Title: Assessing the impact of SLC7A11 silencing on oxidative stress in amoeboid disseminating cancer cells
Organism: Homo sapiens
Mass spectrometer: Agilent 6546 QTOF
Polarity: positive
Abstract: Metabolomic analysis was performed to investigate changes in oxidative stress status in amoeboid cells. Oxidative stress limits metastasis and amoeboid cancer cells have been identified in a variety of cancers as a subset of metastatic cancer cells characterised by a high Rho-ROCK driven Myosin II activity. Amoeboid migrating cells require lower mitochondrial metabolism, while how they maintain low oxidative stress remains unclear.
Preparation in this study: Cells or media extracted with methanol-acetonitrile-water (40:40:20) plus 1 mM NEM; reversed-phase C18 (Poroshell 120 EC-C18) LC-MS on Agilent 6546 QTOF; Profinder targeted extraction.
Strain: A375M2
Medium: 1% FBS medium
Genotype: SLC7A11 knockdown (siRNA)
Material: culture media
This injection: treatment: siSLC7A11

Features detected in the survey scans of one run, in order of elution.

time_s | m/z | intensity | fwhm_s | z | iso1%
76 | 1080.764 | 6.2e3 | 7 | - | -
77 | 1102.720 | 6.3e3 | 56 | - | -
78 | 742.805 | 4.1e4 | 57 | 1 | 6
78 | 728.817 | 1.1e4 | 42 | - | -
78 | 904.779 | 1.0e4 | 21 | - | -
78 | 757.769 | 9.5e3 | 25 | - | -
78 | 1109.694 | 8.5e3 | 25 | 1 | 24
78 | 1446.654 | 6.1e3 | 26 | - | -
79 | 158.968 | 4.5e4 | 12 | - | -
79 | 581.806 | 2.5e4 | 30 | - | -
79 | 933.731 | 7.4e3 | 22 | - | -
80 | 726.837 | 3.5e4 | 43 | 1 | 10
80 | 178.974 | 1.2e4 | 35 | - | -
80 | 1056.782 | 9.2e3 | 27 | - | -
80 | 1232.745 | 6.6e3 | 23 | - | -
81 | 528.895 | 2.7e4 | 32 | 1 | 7
81 | 1078.763 | 2.6e4 | 33 | - | -
81 | 1452.669 | 9.2e3 | 38 | - | -
82 | 880.820 | 1.2e4 | 23 | 1 | 10
82 | 376.901 | 1.0e4 | 5 | - | -
83 | 918.767 | 2.8e4 | 46 | - | -
83 | 1094.730 | 2.5e4 | 37 | 1 | 11
83 | 1254.726 | 1.7e4 | 29 | - | -
83 | 1270.692 | 1.2e4 | 32 | 1 | 17
83 | 1080.741 | 9.7e3 | 34 | - | -
84 | 704.858 | 1.3e4 | 26 | - | -
84 | 160.964 | 1.1e4 | 31 | - | -
84 | 110.939 | 1.1e4 | 47 | - | -
84 | 1430.688 | 9.6e3 | 30 | 1 | 19
86 | 902.800 | 2.7e4 | 39 | - | -
86 | 159.963 | 1.1e4 | 41 | - | -
86 | 923.006 | 6.2e3 | 110 | - | -
88 | 904.799 | 5.9e3 | 26 | - | -
89 | 1644.598 | 6.0e3 | 25 | - | -
90 | 1628.626 | 6.3e3 | 24 | - | -
92 | 1116.709 | 2.1e4 | 60 | - | -
93 | 1276.706 | 1.5e4 | 43 | - | -
93 | 1468.634 | 1.2e4 | 40 | 1 | 20
93 | 140.957 | 8.5e3 | 54 | - | -
94 | 158.968 | 4.5e4 | 47 | - | -
94 | 198.961 | 2.4e4 | 37 | - | -
95 | 1490.612 | 6.2e3 | 35 | 1 | 33
96 | 567.846 | 7.6e3 | 63 | - | -
97 | 551.867 | 6.6e3 | 59 | - | -
98 | 1292.672 | 1.9e4 | 47 | - | -
98 | 112.954 | 5.9e3 | 40 | - | -
99 | 568.845 | 7.4e3 | 73 | - | -
100 | 1100.743 | 1.8e4 | 53 | - | -
100 | 1474.648 | 6.1e3 | 51 | - | -
101 | 196.915 | 9.9e3 | 24 | - | -
101 | 1308.639 | 7.0e3 | 62 | - | -
103 | 1314.651 | 1.0e4 | 48 | - | -
103 | 1490.618 | 6.8e3 | 26 | 1 | 30
105 | 924.781 | 2.0e4 | 59 | - | -
107 | 748.819 | 1.8e4 | 75 | 1 | 13
107 | 214.926 | 1.3e4 | 38 | - | -
107 | 1122.725 | 8.0e3 | 51 | 1 | 16
107 | 1298.686 | 6.9e3 | 32 | - | -
109 | 940.747 | 2.2e4 | 71 | - | -
111 | 1132.677 | 9.8e3 | 74 | - | -
113 | 946.763 | 9.7e3 | 57 | - | -
115 | 572.857 | 2.2e4 | 89 | 1 | 11
115 | 375.903 | 1.2e4 | 98 | - | -
115 | 1314.669 | 6.8e3 | 9 | - | -
116 | 1490.613 | 6.3e3 | 20 | - | -
117 | 356.892 | 1.1e4 | 94 | - | -
118 | 1138.690 | 9.7e3 | 54 | 1 | 26
120 | 764.785 | 2.7e4 | 69 | 1 | 11
120 | 196.915 | 1.3e4 | 11 | - | -
122 | 396.895 | 2.9e4 | 71 | - | -
122 | 962.728 | 1.1e4 | 54 | 1 | 15
122 | 770.800 | 9.5e3 | 56 | - | -
122 | 1330.618 | 6.9e3 | 52 | - | -
122 | 574.834 | 6.0e3 | 56 | - | -
123 | 372.869 | 3.2e4 | 98 | - | -
124 | 354.858 | 5.9e3 | 63 | - | -
125 | 1154.655 | 7.9e3 | 51 | - | -
125 | 394.872 | 7.7e3 | 73 | - | -
125 | 582.813 | 6.2e3 | 52 | - | -
126 | 392.883 | 7.8e3 | 98 | - | -
127 | 780.752 | 1.6e4 | 65 | 1 | 13
128 | 588.823 | 3.4e4 | 64 | - | -
129 | 406.851 | 1.8e4 | 60 | - | -
129 | 978.694 | 8.6e3 | 51 | - | -
130 | 956.715 | 1.2e4 | 69 | - | -
132 | 594.839 | 1.1e4 | 56 | - | -
134 | 121.050 | 3.3e4 | 77 | - | -
134 | 123.054 | 8.0e3 | 71 | - | -
135 | 196.916 | 1.5e4 | 13 | - | -
135 | 391.883 | 8.8e3 | 99 | - | -
135 | 590.802 | 6.5e3 | 56 | - | -
135 | 984.710 | 6.1e3 | 50 | - | -
136 | 418.877 | 1.3e4 | 50 | - | -
137 | 198.961 | 1.2e4 | 22 | - | -
141 | 220.934 | 4.2e4 | 62 | - | -
142 | 200.928 | 6.6e3 | 59 | - | -
143 | 610.805 | 1.6e4 | 45 | - | -
144 | 626.777 | 6.7e3 | 8 | - | -
146 | 786.766 | 1.3e4 | 53 | - | -
147 | 212.878 | 9.0e3 | 52 | - | -
147 | 440.859 | 6.0e3 | 17 | - | -
148 | 398.873 | 7.4e3 | 46 | - | -
149 | 202.923 | 1.6e4 | 56 | - | -
150 | 412.860 | 4.5e4 | 52 | - | -
150 | 394.849 | 8.2e3 | 48 | - | -
152 | 246.933 | 7.8e3 | 39 | - | -
153 | 230.889 | 1.4e4 | 45 | - | -
153 | 218.938 | 1.2e4 | 52 | - | -
154 | 242.915 | 7.0e3 | 29 | - | -
154 | 440.859 | 6.4e3 | 10 | - | -
155 | 802.732 | 8.8e3 | 45 | - | -
155 | 444.798 | 7.8e3 | 42 | - | -
156 | 407.186 | 2.7e4 | 22 | 1 | 24
156 | 300.644 | 2.6e4 | 8 | 2 | 27
156 | 776.243 | 2.4e4 | 7 | 1 | 31
156 | 128.070 | 6.0e3 | 33 | - | -
157 | 439.212 | 3.5e4 | 7 | 1 | 23
157 | 808.748 | 8.6e3 | 35 | - | -
157 | 632.787 | 7.1e3 | 35 | - | -
158 | 614.295 | 2.9e4 | 6 | 1 | 28
158 | 291.638 | 1.6e4 | 9 | 2 | 33
158 | 434.843 | 1.5e4 | 33 | - | -
158 | 307.651 | 1.1e4 | 6 | 2 | 36
158 | 790.258 | 7.8e3 | 5 | 1 | 29
159 | 158.080 | 1.1e4 | 13 | - | -
159 | 444.800 | 7.6e3 | 7 | - | -
159 | 414.841 | 6.6e3 | 51 | - | -
159 | 456.825 | 5.9e3 | 18 | - | -
160 | 604.789 | 2.3e4 | 48 | - | -
160 | 626.769 | 1.0e4 | 25 | - | -
160 | 110.059 | 8.2e3 | 13 | - | -
161 | 236.898 | 4.5e4 | 17 | - | -
161 | 180.929 | 3.9e4 | 57 | 1 | 13
161 | 410.816 | 1.7e4 | 6 | - | -
161 | 239.965 | 1.5e4 | 31 | - | -
161 | 450.806 | 1.3e4 | 6 | - | -
161 | 642.736 | 1.3e4 | 5 | - | -
161 | 136.930 | 9.2e3 | 55 | - | -
161 | 218.888 | 8.9e3 | 23 | - | -
161 | 197.923 | 7.1e3 | 13 | - | -
161 | 413.849 | 6.9e3 | 25 | - | -
161 | 200.899 | 6.9e3 | 10 | - | -
161 | 420.837 | 6.6e3 | 5 | - | -
161 | 206.928 | 6.6e3 | 4 | - | -
161 | 236.908 | 6.4e3 | 19 | - | -
161 | 258.880 | 6.0e3 | 13 | - | -
161 | 398.593 | 5.9e3 | 9 | - | -
161 | 332.828 | 5.9e3 | 4 | - | -
162 | 109.942 | 2.7e4 | 6 | - | -
162 | 233.890 | 2.6e4 | 4 | - | -
162 | 100.963 | 2.2e4 | 7 | 1 | 13
162 | 185.892 | 2.0e4 | 5 | - | -
162 | 216.896 | 1.8e4 | 5 | - | -
162 | 466.773 | 1.7e4 | 8 | - | -
162 | 332.856 | 1.7e4 | 13 | - | -
162 | 340.845 | 1.5e4 | 11 | - | -
162 | 225.901 | 1.5e4 | 5 | - | -
162 | 359.819 | 1.2e4 | 5 | - | -
162 | 320.850 | 1.1e4 | 4 | - | -
162 | 177.903 | 9.8e3 | 4 | - | -
162 | 302.890 | 8.5e3 | 10 | - | -
162 | 439.812 | 6.1e3 | 5 | - | -
163 | 117.930 | 4.5e4 | 6 | - | -
163 | 224.885 | 2.2e4 | 8 | - | -
163 | 126.936 | 2.1e4 | 8 | - | -
163 | 244.874 | 2.1e4 | 5 | - | -
163 | 236.886 | 1.7e4 | 14 | - | -
163 | 512.778 | 1.5e4 | 12 | - | -
163 | 317.843 | 1.0e4 | 8 | 1 | 19
163 | 302.862 | 9.8e3 | 13 | - | -
163 | 351.829 | 9.3e3 | 4 | - | -
163 | 309.854 | 9.0e3 | 10 | - | -
163 | 496.800 | 8.5e3 | 13 | - | -
163 | 458.784 | 7.6e3 | 7 | - | -
163 | 401.794 | 7.5e3 | 6 | - | -
163 | 243.858 | 6.9e3 | 5 | - | -
163 | 386.814 | 6.9e3 | 13 | 1 | 28
163 | 158.882 | 6.4e3 | 11 | - | -
163 | 213.870 | 6.3e3 | 5 | - | -
163 | 122.913 | 6.1e3 | 11 | - | -
163 | 154.914 | 6.0e3 | 7 | - | -
163 | 286.850 | 5.8e3 | 8 | - | -
164 | 145.909 | 2.5e4 | 12 | - | -
164 | 382.821 | 2.5e4 | 13 | - | -
164 | 275.866 | 2.3e4 | 9 | 1 | 14
164 | 168.911 | 1.6e4 | 8 | - | -
164 | 160.923 | 1.5e4 | 12 | - | -
164 | 320.838 | 1.3e4 | 12 | - | -
164 | 158.899 | 1.1e4 | 13 | - | -
164 | 263.849 | 1.1e4 | 13 | - | -
164 | 271.837 | 1.1e4 | 6 | - | -
164 | 282.903 | 9.1e3 | 16 | - | -
164 | 393.806 | 8.6e3 | 7 | - | -
164 | 328.827 | 7.6e3 | 11 | - | -
164 | 385.817 | 7.1e3 | 12 | - | -
164 | 280.858 | 6.5e3 | 6 | - | -
165 | 210.887 | 2.8e4 | 11 | - | -
165 | 267.877 | 2.2e4 | 11 | 2 | 24
165 | 336.816 | 1.2e4 | 11 | - | -
165 | 194.910 | 1.1e4 | 12 | - | -
165 | 137.920 | 1.1e4 | 13 | - | -
165 | 321.838 | 6.6e3 | 5 | - | -
165 | 374.834 | 6.6e3 | 18 | - | -
166 | 202.899 | 3.0e4 | 12 | - | -
166 | 366.843 | 1.8e4 | 13 | - | -
166 | 324.867 | 1.2e4 | 14 | 2 | 52
166 | 112.921 | 7.1e3 | 12 | - | -
166 | 694.730 | 6.8e3 | 10 | - | -
166 | 173.887 | 6.5e3 | 11 | - | -
166 | 203.898 | 6.1e3 | 11 | - | -
166 | 260.389 | 5.8e3 | 11 | - | -
167 | 170.927 | 3.9e4 | 11 | - | -
167 | 110.008 | 3.8e4 | 13 | - | -
167 | 450.796 | 1.6e4 | 12 | - | -
167 | 202.931 | 9.9e3 | 10 | - | -
167 | 111.009 | 7.0e3 | 13 | - | -
167 | 580.751 | 7.0e3 | 12 | - | -
168 | 474.830 | 3.5e4 | 9 | 1 | 11
168 | 218.909 | 3.0e4 | 11 | - | -
168 | 588.810 | 1.5e4 | 9 | 1 | 28
168 | 127.908 | 9.5e3 | 11 | - | -
168 | 344.886 | 8.7e3 | 9 | - | -
168 | 186.921 | 8.6e3 | 10 | - | -
168 | 158.927 | 7.9e3 | 11 | - | -
168 | 316.879 | 7.9e3 | 12 | 2 | 39
169 | 328.896 | 4.2e4 | 10 | 1 | 19
169 | 183.962 | 2.8e4 | 9 | - | -
169 | 442.875 | 2.4e4 | 9 | 1 | 36
169 | 572.832 | 1.4e4 | 9 | 1 | 37
169 | 414.880 | 7.2e3 | 10 | - | -
169 | 165.899 | 6.9e3 | 12 | - | -
169 | 397.833 | 6.3e3 | 10 | 2 | 38
169 | 112.005 | 6.2e3 | 13 | - | -
170 | 184.959 | 2.6e4 | 11 | 1 | 21
170 | 204.096 | 1.8e4 | 13 | - | -
170 | 154.949 | 1.6e4 | 10 | 1 | 14
170 | 312.918 | 1.1e4 | 10 | - | -
170 | 144.909 | 9.7e3 | 10 | - | -
170 | 564.774 | 8.4e3 | 11 | 1 | 52
170 | 389.846 | 8.0e3 | 8 | 2 | 56
170 | 139.973 | 7.0e3 | 8 | - | -
170 | 702.786 | 5.9e3 | 9 | 1 | 41
171 | 108.961 | 4.1e4 | 10 | - | -
171 | 124.939 | 3.5e4 | 11 | 1 | 15
171 | 109.962 | 1.2e4 | 9 | - | -
171 | 434.818 | 9.9e3 | 12 | - | -
171 | 426.898 | 6.8e3 | 8 | - | -
172 | 138.972 | 1.7e4 | 11 | - | -
172 | 266.914 | 1.6e4 | 13 | 1 | 30
172 | 259.888 | 1.5e4 | 12 | - | -
172 | 284.889 | 1.1e4 | 13 | - | -
172 | 186.086 | 9.3e3 | 14 | - | -
172 | 246.129 | 6.5e3 | 21 | - | -
172 | 260.887 | 6.5e3 | 12 | - | -
172 | 238.918 | 5.9e3 | 9 | - | -
173 | 299.038 | 2.0e4 | 4 | - | -
173 | 110.959 | 1.5e4 | 11 | 1 | 14
173 | 350.866 | 7.5e3 | 12 | - | -
174 | 204.895 | 2.1e4 | 5 | - | -
174 | 334.852 | 1.8e4 | 4 | - | -
174 | 176.883 | 1.6e4 | 4 | - | -
174 | 350.830 | 1.6e4 | 4 | - | -
174 | 185.058 | 1.3e4 | 4 | - | -
174 | 160.906 | 1.1e4 | 4 | - | -
174 | 130.086 | 1.0e4 | 6 | - | -
174 | 318.875 | 1.0e4 | 4 | - | -
174 | 464.810 | 8.3e3 | 4 | - | -
174 | 170.944 | 6.6e3 | 11 | - | -
174 | 188.918 | 6.6e3 | 5 | - | -
175 | 136.921 | 1.1e4 | 4 | - | -
175 | 356.845 | 8.6e3 | 4 | - | -
175 | 288.859 | 6.6e3 | 3 | - | -
175 | 340.869 | 6.0e3 | 3 | - | -
176 | 300.833 | 3.1e4 | 3 | - | -
176 | 368.820 | 1.9e4 | 4 | - | -
176 | 226.889 | 1.3e4 | 4 | - | -
177 | 306.850 | 3.7e4 | 4 | - | -
178 | 242.915 | 6.9e3 | 5 | - | -
179 | 264.897 | 1.3e4 | 4 | - | -
179 | 286.879 | 1.0e4 | 4 | - | -
179 | 326.867 | 6.9e3 | 4 | - | -
180 | 246.118 | 1.6e4 | 5 | - | -
180 | 604.251 | 8.8e3 | 6 | - | -
180 | 220.933 | 7.4e3 | 5 | - | -
181 | 226.950 | 2.3e4 | 5 | - | -
181 | 186.911 | 1.7e4 | 4 | - | -
181 | 164.929 | 1.6e4 | 7 | - | -
181 | 288.920 | 1.4e4 | 4 | - | -
181 | 248.880 | 6.9e3 | 4 | - | -
182 | 216.921 | 1.2e4 | 4 | - | -
188 | 582.269 | 3.4e4 | 5 | 1 | 28
188 | 600.280 | 1.5e4 | 5 | - | -
189 | 216.921 | 6.0e3 | 4 | - | -
190 | 219.081 | 3.5e4 | 5 | 1 | 9
190 | 280.090 | 2.6e4 | 4 | - | -
190 | 221.017 | 1.1e4 | 4 | - | -
190 | 359.090 | 8.4e3 | 3 | - | -
190 | 200.039 | 7.1e3 | 5 | - | -
191 | 283.068 | 3.5e4 | 4 | 1 | 14
191 | 164.028 | 2.6e4 | 4 | - | -
191 | 104.992 | 8.4e3 | 3 | - | -
191 | 197.100 | 7.4e3 | 4 | - | -
192 | 219.025 | 9.0e3 | 8 | - | -
193 | 261.086 | 2.0e4 | 7 | 1 | 10
193 | 175.118 | 1.4e4 | 8 | 1 | 16
193 | 169.057 | 6.8e3 | 13 | - | -
193 | 130.097 | 6.7e3 | 5 | - | -
195 | 383.114 | 4.1e4 | 18 | 1 | 15
196 | 205.067 | 1.8e4 | 11 | 1 | 10
196 | 214.005 | 8.0e3 | 18 | - | -
197 | 214.006 | 8.2e3 | 8 | - | -
198 | 140.067 | 2.1e4 | 5 | - | -
200 | 685.277 | 1.1e4 | 6 | 1 | 37
201 | 191.039 | 1.9e4 | 17 | - | -
202 | 137.070 | 3.1e4 | 6 | 1 | 8
202 | 354.075 | 6.0e3 | 6 | - | -
203 | 103.038 | 1.3e4 | 6 | - | -
203 | 102.091 | 9.7e3 | 7 | - | -
204 | 113.029 | 4.3e4 | 9 | 1 | 9
204 | 126.036 | 1.2e4 | 8 | - | -
204 | 112.021 | 1.1e4 | 9 | - | -
204 | 203.014 | 1.1e4 | 6 | - | -
204 | 123.068 | 7.3e3 | 14 | - | -
204 | 224.084 | 6.9e3 | 7 | - | -
205 | 265.110 | 2.4e4 | 6 | 1 | 14
207 | 129.065 | 8.5e3 | 5 | - | -
207 | 316.110 | 8.3e3 | 7 | - | -
207 | 138.906 | 7.6e3 | 15 | - | -
207 | 164.028 | 6.8e3 | 14 | - | -
207 | 423.061 | 6.0e3 | 9 | - | -
208 | 136.047 | 3.0e4 | 7 | 1 | 5
208 | 164.929 | 8.8e3 | 16 | - | -
208 | 256.819 | 8.2e3 | 18 | - | -
208 | 254.822 | 6.8e3 | 18 | - | -
209 | 154.058 | 2.7e4 | 5 | - | -
209 | 176.040 | 8.0e3 | 6 | - | -
209 | 160.096 | 6.8e3 | 5 | - | -
210 | 170.031 | 6.7e3 | 4 | - | -
211 | 130.049 | 1.3e4 | 8 | - | -
211 | 298.099 | 1.2e4 | 6 | 1 | 15
211 | 342.063 | 1.1e4 | 5 | - | -
211 | 320.080 | 8.5e3 | 5 | - | -
211 | 244.078 | 7.6e3 | 7 | - | -
211 | 156.933 | 6.2e3 | 6 | - | -
212 | 493.038 | 2.8e4 | 4 | 1 | 20
212 | 515.020 | 2.2e4 | 4 | - | -
212 | 585.113 | 1.5e4 | 4 | - | -
212 | 357.247 | 8.1e3 | 5 | - | -
213 | 298.051 | 2.5e4 | 5 | 1 | 12
213 | 352.061 | 1.1e4 | 5 | - | -
213 | 335.093 | 9.1e3 | 7 | - | -
213 | 543.128 | 7.7e3 | 4 | - | -
213 | 172.107 | 6.8e3 | 4 | - | -
213 | 465.042 | 6.4e3 | 4 | - | -
214 | 123.055 | 1.3e4 | 5 | - | -
214 | 820.288 | 1.1e4 | 4 | 1 | 33
214 | 148.132 | 9.7e3 | 4 | - | -
214 | 264.052 | 8.8e3 | 5 | - | -
214 | 189.072 | 7.5e3 | 4 | - | -
214 | 368.063 | 7.2e3 | 10 | - | -
214 | 127.086 | 6.3e3 | 5 | - | -
214 | 115.086 | 6.2e3 | 12 | - | -
215 | 352.159 | 4.3e4 | 5 | 1 | 20
215 | 170.116 | 4.3e4 | 4 | 1 | 17
215 | 160.132 | 3.7e4 | 5 | - | -
215 | 156.076 | 2.8e4 | 4 | - | -
215 | 150.076 | 2.7e4 | 5 | - | -
215 | 229.117 | 2.6e4 | 4 | - | -
215 | 136.075 | 2.5e4 | 6 | 1 | 12
215 | 139.097 | 2.3e4 | 4 | - | -
215 | 100.075 | 2.2e4 | 5 | - | -
215 | 689.207 | 2.0e4 | 5 | - | -
215 | 126.065 | 1.9e4 | 5 | - | -
215 | 374.142 | 1.8e4 | 4 | - | -
215 | 244.164 | 1.7e4 | 5 | - | -
215 | 127.122 | 1.6e4 | 5 | - | -
215 | 776.324 | 1.5e4 | 4 | - | -
215 | 122.059 | 1.4e4 | 6 | - | -
215 | 154.085 | 1.4e4 | 5 | - | -
215 | 277.114 | 1.3e4 | 5 | - | -
215 | 171.075 | 1.3e4 | 4 | - | -
215 | 211.142 | 1.3e4 | 9 | - | -
215 | 138.090 | 1.2e4 | 7 | - | -
215 | 173.128 | 1.2e4 | 4 | - | -
215 | 128.070 | 1.1e4 | 6 | - | -
215 | 181.132 | 1.0e4 | 6 | - | -
215 | 113.059 | 1.0e4 | 8 | - | -
215 | 938.373 | 1.0e4 | 3 | - | -
215 | 237.133 | 1.0e4 | 5 | - | -
215 | 313.221 | 9.8e3 | 5 | - | -
215 | 197.127 | 9.2e3 | 9 | - | -
215 | 450.206 | 9.1e3 | 4 | - | -
215 | 125.070 | 8.9e3 | 5 | - | -
215 | 249.119 | 8.8e3 | 5 | - | -
215 | 366.175 | 8.5e3 | 6 | - | -
215 | 288.154 | 8.3e3 | 4 | - | -
215 | 171.112 | 8.1e3 | 5 | - | -
215 | 101.070 | 8.0e3 | 10 | - | -
215 | 228.097 | 7.9e3 | 3 | - | -
215 | 123.078 | 7.7e3 | 4 | - | -
